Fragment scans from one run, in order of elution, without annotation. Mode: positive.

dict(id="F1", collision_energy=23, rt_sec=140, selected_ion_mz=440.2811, mz=[440.2811,311.1297,310.1328], intensity=[13,100,5])

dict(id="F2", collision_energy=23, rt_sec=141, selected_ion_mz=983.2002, mz=[599.1160,407.0736,202.0886], intensity=[100,29,6])

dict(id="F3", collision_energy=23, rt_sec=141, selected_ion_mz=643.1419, mz=[643.1413], intensity=[100])

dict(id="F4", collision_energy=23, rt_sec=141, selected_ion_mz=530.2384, mz=[518.2452,498.9332,310.0803,263.8088,93.9018], intensity=[36,100,32,36,41])

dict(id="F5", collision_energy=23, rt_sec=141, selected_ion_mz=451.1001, mz=[451.2309,451.0996], intensity=[1,100])

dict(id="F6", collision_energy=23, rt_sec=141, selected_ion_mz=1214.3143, mz=[811.1813,634.4985,621.1614,600.1198,599.1161,481.7130,286.2743,267.0133,159.2074], intensity=[12,12,39,38,100,11,11,10,10])

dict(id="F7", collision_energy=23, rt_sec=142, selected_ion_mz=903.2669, mz=[731.7928,600.1225,599.1170,426.1812,327.1419,326.8233,268.8653,252.7731,126.9394], intensity=[27,34,59,27,100,33,31,26,24])

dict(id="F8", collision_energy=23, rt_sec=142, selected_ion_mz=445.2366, mz=[445.2368,429.1186,359.0274,258.9637,202.0668,177.8832,69.9612,57.9785], intensity=[100,5,5,1,3,1,1,2])

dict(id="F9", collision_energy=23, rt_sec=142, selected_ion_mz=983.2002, mz=[950.4673,880.0678,599.1189,383.3082,373.8053,310.8656,282.3253,273.8467,202.0886,128.9954], intensity=[31,33,100,29,32,30,27,32,48,27])

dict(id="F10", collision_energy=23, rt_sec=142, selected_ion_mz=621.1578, mz=[621.1591,577.1334,237.0755,193.0494,149.0232], intensity=[100,14,2,9,2])

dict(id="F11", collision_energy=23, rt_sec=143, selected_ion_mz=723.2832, mz=[601.1202,599.1178,334.2887,230.0301,225.8976,222.2184,220.9671,163.0828,153.0607], intensity=[52,100,46,40,37,47,44,37,38])

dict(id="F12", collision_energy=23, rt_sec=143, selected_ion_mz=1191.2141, mz=[1031.0350,967.0703,924.3521,902.3898,651.4612,614.7354,600.1196,599.1151,510.9288,404.4601,382.3179,203.0599,181.9935,153.8382], intensity=[8,8,9,8,8,9,36,100,9,9,8,8,8,8])

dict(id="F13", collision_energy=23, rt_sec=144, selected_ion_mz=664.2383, mz=[660.7635,655.5106,634.2395,621.1590,618.3234,577.1334,228.1407,193.0498,172.9055,150.1625,118.9513,85.9326], intensity=[23,22,23,78,26,100,26,71,24,25,21,22])

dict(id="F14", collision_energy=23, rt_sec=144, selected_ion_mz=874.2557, mz=[858.2283,857.2283,813.2006,193.0497], intensity=[5,100,5,5])

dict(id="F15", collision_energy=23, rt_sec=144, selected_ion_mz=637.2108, mz=[621.1599,577.1381], intensity=[100,6])

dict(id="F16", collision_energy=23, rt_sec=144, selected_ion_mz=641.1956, mz=[624.1705,600.3802,555.8269,549.7458,545.2352,443.3511,326.1436,198.7956,189.9462,120.9737], intensity=[100,11,11,13,11,11,11,11,13,11])

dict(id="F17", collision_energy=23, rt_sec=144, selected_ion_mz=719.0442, mz=[599.1155,142.9386], intensity=[100,10])

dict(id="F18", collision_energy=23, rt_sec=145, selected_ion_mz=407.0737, mz=[407.0737], intensity=[100])

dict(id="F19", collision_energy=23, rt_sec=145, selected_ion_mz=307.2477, mz=[292.9993,134.0131,127.1466], intensity=[100,61,44])

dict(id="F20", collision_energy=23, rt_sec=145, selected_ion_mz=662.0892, mz=[662.0897,653.4900,653.4097,401.4306,375.6863,261.1068,160.1107,140.9110,106.9840,82.9448,71.0201], intensity=[100,1,1,1,1,1,1,1,1,1,1])

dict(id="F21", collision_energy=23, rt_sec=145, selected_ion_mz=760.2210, mz=[599.1183,577.1367,505.1057,431.0881,429.0898,417.0361,415.0379,357.0681,355.0705,301.0593,300.0635,299.0616,281.0518,193.0490], intensity=[31,32,62,54,48,46,33,30,44,54,44,100,45,77])

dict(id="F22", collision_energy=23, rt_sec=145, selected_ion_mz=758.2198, mz=[503.1075,429.0879,415.0367,359.0274,355.0701,341.0176,299.0615,295.1031,281.0511,239.0953,225.0430,221.0844,167.0555,149.0449], intensity=[57,62,43,39,44,7,100,9,42,22,8,14,6,7])

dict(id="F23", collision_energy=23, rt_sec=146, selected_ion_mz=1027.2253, mz=[1025.1329,878.8683,821.9233,820.9171,600.1192,599.1155,556.0853,451.0989,403.3049,338.7658,311.9641,178.2198,157.1766,115.1037], intensity=[7,10,9,9,25,100,7,37,7,6,9,6,6,6])

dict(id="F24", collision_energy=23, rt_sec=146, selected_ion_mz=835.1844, mz=[835.1844,599.1161,357.0679,355.0718,258.8356], intensity=[100,2,1,1,1])

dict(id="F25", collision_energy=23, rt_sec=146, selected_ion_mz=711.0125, mz=[711.0159,653.0566,651.0573,601.1219,599.1157,212.0153], intensity=[34,11,5,9,100,5])

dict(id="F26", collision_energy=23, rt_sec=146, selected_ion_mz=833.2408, mz=[816.3022,816.2109,815.2116,599.1161,359.0272,356.0705,355.0699,299.0619,256.8210,239.0957,221.0842,202.0886,198.8624], intensity=[8,100,8,22,6,22,34,9,7,6,5,7,5])

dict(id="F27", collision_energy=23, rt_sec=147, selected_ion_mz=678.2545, mz=[598.7166,189.0888,137.0075,102.1277], intensity=[58,60,65,100])

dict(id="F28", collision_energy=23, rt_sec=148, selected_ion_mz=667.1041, mz=[652.8997,599.1157,579.1423,561.4406,229.9793,157.8951,129.0309,119.0914,91.0284,90.9764,90.9605,78.0005,75.9219,71.1028], intensity=[6,100,9,6,5,5,6,7,6,24,6,5,5,5])

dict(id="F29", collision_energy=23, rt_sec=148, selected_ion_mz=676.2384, mz=[234.1781,233.1754,205.9977,176.1362,175.1330,118.0944,117.0909,90.9892], intensity=[13,26,11,13,57,18,100,12])

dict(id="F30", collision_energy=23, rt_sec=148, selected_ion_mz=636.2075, mz=[425.2926,405.2608,393.3487,162.8729,145.1187,115.9616,108.9660,90.1115,67.0968], intensity=[100,87,92,94,83,86,87,83,77])

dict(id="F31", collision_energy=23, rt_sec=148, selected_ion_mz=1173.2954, mz=[1107.9982,894.9691,622.5236,600.1204,599.1152,220.7778,214.2250], intensity=[8,9,8,26,100,7,7])

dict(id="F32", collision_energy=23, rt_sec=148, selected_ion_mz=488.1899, mz=[298.8575,190.9282,143.9806,103.9179,89.9464], intensity=[100,85,83,92,84])

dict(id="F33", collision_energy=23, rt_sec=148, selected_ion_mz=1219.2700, mz=[945.1052,645.1491,644.1473,643.1420,601.1193,600.1193,599.1146,488.9044,326.0941,141.0988,140.1823], intensity=[6,25,52,29,9,24,100,7,7,6,6])

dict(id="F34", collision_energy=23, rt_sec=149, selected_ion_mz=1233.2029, mz=[1198.2954,657.0737,622.1634,621.1592,600.1199,599.1157,429.1182,237.0760], intensity=[5,13,5,5,8,100,6,7])

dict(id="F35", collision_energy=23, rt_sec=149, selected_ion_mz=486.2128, mz=[345.8864,216.8261,115.8945,52.9673,51.9280], intensity=[100,90,93,79,78])

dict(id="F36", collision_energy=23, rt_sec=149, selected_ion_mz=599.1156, mz=[599.1153], intensity=[100])

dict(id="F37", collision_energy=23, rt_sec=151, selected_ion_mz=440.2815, mz=[440.2802,311.1294], intensity=[15,100])

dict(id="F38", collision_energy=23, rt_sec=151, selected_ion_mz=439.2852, mz=[439.2851,424.9500,400.6577,311.1292,310.1334,303.1233,289.8278,231.8376,181.8654,181.1347,150.8334,70.9421,50.0552], intensity=[11,20,5,35,100,7,6,7,6,6,6,6,6])

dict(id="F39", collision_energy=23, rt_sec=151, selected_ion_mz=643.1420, mz=[643.1413], intensity=[100])

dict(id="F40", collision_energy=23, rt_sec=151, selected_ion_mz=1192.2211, mz=[887.5853,600.1204,599.1151,583.4293,383.6951,341.9085], intensity=[9,34,100,10,11,9])

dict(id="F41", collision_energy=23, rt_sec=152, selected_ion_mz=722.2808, mz=[650.8038,621.0248,600.1189,599.1159,545.2642,453.8094,432.1240,325.3206,299.3023,246.9493,181.9874,102.1279], intensity=[18,16,100,21,14,16,16,15,14,14,14,23])

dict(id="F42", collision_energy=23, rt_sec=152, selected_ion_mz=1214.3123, mz=[987.5129,621.1595,601.1215,600.1197,599.1160,577.1385,525.6804,389.4764,372.7795,360.2708,331.2057,213.0571,205.1699,202.0886], intensity=[9,15,15,22,100,10,8,7,9,7,8,8,8,12])

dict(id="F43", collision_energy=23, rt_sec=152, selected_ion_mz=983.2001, mz=[662.4741,600.1182,599.1155,407.0737,370.1101,197.8822], intensity=[5,7,100,45,5,4])

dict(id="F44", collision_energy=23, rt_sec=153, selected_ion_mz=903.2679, mz=[600.1212,599.1166,439.2050,389.9573,327.1414,286.2534,136.9770,136.0750], intensity=[36,100,24,22,43,22,21,22])

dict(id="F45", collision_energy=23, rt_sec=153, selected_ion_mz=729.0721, mz=[599.1161,202.0885], intensity=[100,6])

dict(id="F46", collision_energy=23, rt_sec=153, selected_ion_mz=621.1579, mz=[621.1592,577.1337,237.0757,193.0495,149.0233], intensity=[100,14,2,8,2])

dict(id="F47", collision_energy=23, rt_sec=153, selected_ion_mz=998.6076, mz=[963.2197,821.9167,600.1179,599.1161,577.1373,532.2964,337.4074,313.3231,301.7112], intensity=[12,13,41,100,18,12,10,11,10])

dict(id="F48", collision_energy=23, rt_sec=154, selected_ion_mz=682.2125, mz=[675.3984,665.1862,621.1573,577.1362,234.9478,202.0886,95.8599], intensity=[8,100,10,13,6,12,7])

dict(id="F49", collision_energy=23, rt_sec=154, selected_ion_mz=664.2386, mz=[621.1593,577.1327,507.2845,458.7973,455.3212,439.2824,398.4918,251.8618,193.0499,149.0567,132.0626,105.0513,102.0223], intensity=[48,100,30,30,31,31,29,33,60,36,29,27,29])

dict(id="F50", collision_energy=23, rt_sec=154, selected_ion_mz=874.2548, mz=[858.2339,857.2286,813.1986,385.0923,193.0499], intensity=[6,100,6,5,10])

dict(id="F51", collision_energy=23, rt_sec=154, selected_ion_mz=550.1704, mz=[533.1432,232.1859,174.9433,104.8888,83.0774], intensity=[100,13,12,12,11])

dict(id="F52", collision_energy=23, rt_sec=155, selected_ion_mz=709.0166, mz=[709.0151,651.0580,599.1149], intensity=[29,10,100])

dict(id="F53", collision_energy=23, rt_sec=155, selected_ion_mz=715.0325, mz=[599.1158,542.7706,284.7301,232.1522,219.1663,177.9406,175.1331,117.0910], intensity=[100,70,59,66,59,59,78,87])

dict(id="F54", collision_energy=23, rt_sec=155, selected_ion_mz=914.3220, mz=[599.1176,102.1277], intensity=[8,100])

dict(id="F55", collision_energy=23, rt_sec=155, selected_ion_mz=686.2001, mz=[686.2057,601.1220,431.0870,430.0884,429.0878,361.0267,360.0283,359.0292,357.0682,356.0703,355.0685,341.0190,239.0956,221.0852], intensity=[12,14,100,39,50,31,14,21,32,17,36,10,13,15])

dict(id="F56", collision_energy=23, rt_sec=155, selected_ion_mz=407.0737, mz=[407.0736], intensity=[100])

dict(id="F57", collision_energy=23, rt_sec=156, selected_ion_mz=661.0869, mz=[661.0864,633.0917,617.0979,589.0665,202.0655,193.0498,82.9449], intensity=[100,2,1,1,1,1,2])

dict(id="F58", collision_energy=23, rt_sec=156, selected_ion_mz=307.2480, mz=[197.0603,146.1676], intensity=[92,100])

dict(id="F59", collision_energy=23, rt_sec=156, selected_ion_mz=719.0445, mz=[599.1155,142.9384], intensity=[100,14])

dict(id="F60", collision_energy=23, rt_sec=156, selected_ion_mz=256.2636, mz=[256.2634,152.0605], intensity=[100,1])

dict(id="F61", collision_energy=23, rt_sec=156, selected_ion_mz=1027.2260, mz=[1027.2268,910.4188,820.9138,804.7251,652.0165,600.1205,599.1154,451.1030,246.0850,197.1096,153.8724,122.9594], intensity=[48,10,26,10,12,31,100,14,9,10,11,9])

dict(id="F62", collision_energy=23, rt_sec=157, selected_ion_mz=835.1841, mz=[835.1838,599.1149], intensity=[100,1])

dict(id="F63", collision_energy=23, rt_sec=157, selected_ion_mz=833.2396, mz=[816.2110,815.2101,599.1159,356.0705,355.0699,256.8213,193.0495], intensity=[100,13,11,9,13,4,7])

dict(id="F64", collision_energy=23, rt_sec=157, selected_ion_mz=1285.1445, mz=[727.0289,710.0193,709.0931,709.0157,653.0565,651.0622,600.1183,599.1151], intensity=[10,4,6,100,5,5,16,83])

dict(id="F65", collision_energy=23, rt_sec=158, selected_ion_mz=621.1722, mz=[577.1336,237.0756,193.0495,149.0233], intensity=[100,14,55,16])

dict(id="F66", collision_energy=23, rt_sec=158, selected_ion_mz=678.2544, mz=[608.0835,446.6956,297.2703,183.2231,173.0133,102.1277], intensity=[76,76,68,75,71,100])

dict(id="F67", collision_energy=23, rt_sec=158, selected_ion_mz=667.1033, mz=[599.1161,579.1356,348.1500,227.1998,203.0854,90.9767,84.9434], intensity=[100,6,4,4,20,17,5])

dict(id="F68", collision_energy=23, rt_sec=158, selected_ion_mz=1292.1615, mz=[1168.9174,988.8362,778.6312,601.1210,600.1186,599.1151,547.8181,409.1738,400.7594,142.9565,134.9914,134.1270], intensity=[5,4,5,5,45,100,4,5,4,4,5,4])

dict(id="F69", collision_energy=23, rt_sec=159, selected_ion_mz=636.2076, mz=[619.1800,597.3001,498.1377,428.2372,384.6814,319.9775,107.9209,99.9539,91.0716,84.0024], intensity=[100,57,41,46,43,39,44,40,43,43])

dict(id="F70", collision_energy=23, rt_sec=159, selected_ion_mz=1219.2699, mz=[643.1415,600.1183,599.1158], intensity=[100,18,60])

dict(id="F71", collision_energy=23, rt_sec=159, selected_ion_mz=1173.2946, mz=[1116.8048,932.7050,739.0580,601.1206,600.1197,599.1154,462.4325,398.3505,342.9822,290.1867,263.0726,219.8319,176.1088,171.8370], intensity=[7,7,7,11,30,100,7,6,6,6,7,7,6,6])

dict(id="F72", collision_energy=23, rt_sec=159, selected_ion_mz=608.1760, mz=[522.8941,444.1866,323.7919,173.1923], intensity=[100,92,88,96])

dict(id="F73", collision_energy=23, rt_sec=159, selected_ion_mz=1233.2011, mz=[1198.2898,1006.2467,657.0739,600.1179,599.1154,429.1189,385.0921,237.0759,193.0493], intensity=[7,5,13,16,100,7,6,7,4])

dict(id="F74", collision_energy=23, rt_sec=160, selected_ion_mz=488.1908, mz=[372.6566,342.2878,222.9929,176.9748,119.9450,102.9810,91.9632], intensity=[85,100,86,75,70,83,75])

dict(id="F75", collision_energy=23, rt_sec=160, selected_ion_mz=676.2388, mz=[430.9027,394.3266,352.3133,233.1749,176.1366,175.1328,117.0910,106.9077,106.0939], intensity=[16,21,16,29,23,69,100,18,17])

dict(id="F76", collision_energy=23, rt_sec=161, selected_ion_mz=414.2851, mz=[348.0773,241.2982,140.8959,136.0215,100.8749], intensity=[95,98,100,92,81])

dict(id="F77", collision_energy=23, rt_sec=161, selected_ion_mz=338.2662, mz=[338.2664,183.2302,141.9528,104.0527], intensity=[100,2,2,2])

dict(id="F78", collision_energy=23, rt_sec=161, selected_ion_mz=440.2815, mz=[440.2817,311.1297,280.2632], intensity=[12,100,4])

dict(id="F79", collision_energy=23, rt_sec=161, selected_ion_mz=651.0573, mz=[651.0571,231.9814,203.9774,153.8140,110.1128,97.1179], intensity=[100,1,1,1,1,1])

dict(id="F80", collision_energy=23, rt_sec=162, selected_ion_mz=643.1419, mz=[643.1413], intensity=[100])

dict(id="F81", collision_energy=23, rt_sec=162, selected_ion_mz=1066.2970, mz=[1050.2771,1049.2709,600.1207,599.1154,429.1188,193.0493], intensity=[4,100,7,23,8,5])

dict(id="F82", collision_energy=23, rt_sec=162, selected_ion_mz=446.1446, mz=[429.1186,204.9794,172.1894,148.9090,57.9451], intensity=[100,70,73,79,70])

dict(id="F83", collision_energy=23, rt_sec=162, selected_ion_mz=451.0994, mz=[451.0996,393.2847,350.1418,307.1504,171.7884], intensity=[100,2,2,2,2])

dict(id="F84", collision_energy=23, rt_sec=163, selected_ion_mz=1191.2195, mz=[673.6984,600.1201,599.1154,559.3346,359.1879,218.1235,217.8559], intensity=[7,34,100,6,6,7,7])

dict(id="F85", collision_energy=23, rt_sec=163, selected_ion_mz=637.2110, mz=[621.1602,620.1831,577.1307,445.6507,443.3104,436.0653,382.4404,333.0262,87.9936,79.9940], intensity=[100,80,12,12,9,11,12,9,10,10])

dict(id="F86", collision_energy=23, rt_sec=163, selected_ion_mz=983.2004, mz=[741.0985,600.1187,599.1157,519.3276,478.4886,443.9293,407.0732,202.8359], intensity=[5,11,100,5,5,5,33,5])

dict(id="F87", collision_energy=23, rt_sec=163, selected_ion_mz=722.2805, mz=[600.1202,469.8977,306.8042,211.8955,192.1039,75.8840], intensity=[100,16,15,15,18,17])

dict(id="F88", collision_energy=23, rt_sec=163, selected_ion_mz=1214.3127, mz=[1170.6768,1026.0288,915.7368,685.5435,670.7515,652.3065,600.1202,599.1153,532.8812,306.7958,285.3250,135.8837], intensity=[7,6,8,7,7,8,33,100,6,7,6,6])

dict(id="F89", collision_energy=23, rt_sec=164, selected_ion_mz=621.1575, mz=[621.1594,577.1337,237.0757,193.0495,149.0232], intensity=[100,14,2,7,2])

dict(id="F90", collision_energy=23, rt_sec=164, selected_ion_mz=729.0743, mz=[600.1218,599.1787,599.1163], intensity=[6,5,100])

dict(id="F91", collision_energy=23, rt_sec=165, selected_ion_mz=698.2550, mz=[613.6871,606.9213,599.1160,573.6475,507.4214,369.1204,322.3513,295.1041,239.0953,221.0848,207.0658,202.0653,168.0642,110.0835], intensity=[42,43,51,44,43,57,44,84,65,57,100,59,42,50])

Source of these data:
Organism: Homo sapiens
Acquired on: Thermo Orbitrap Exploris 240
Treatment: mock infection
Strain: HFF-hTERT fibroblasts
Time: 48 hours post infection
Material: cultured fibroblast cells
Sample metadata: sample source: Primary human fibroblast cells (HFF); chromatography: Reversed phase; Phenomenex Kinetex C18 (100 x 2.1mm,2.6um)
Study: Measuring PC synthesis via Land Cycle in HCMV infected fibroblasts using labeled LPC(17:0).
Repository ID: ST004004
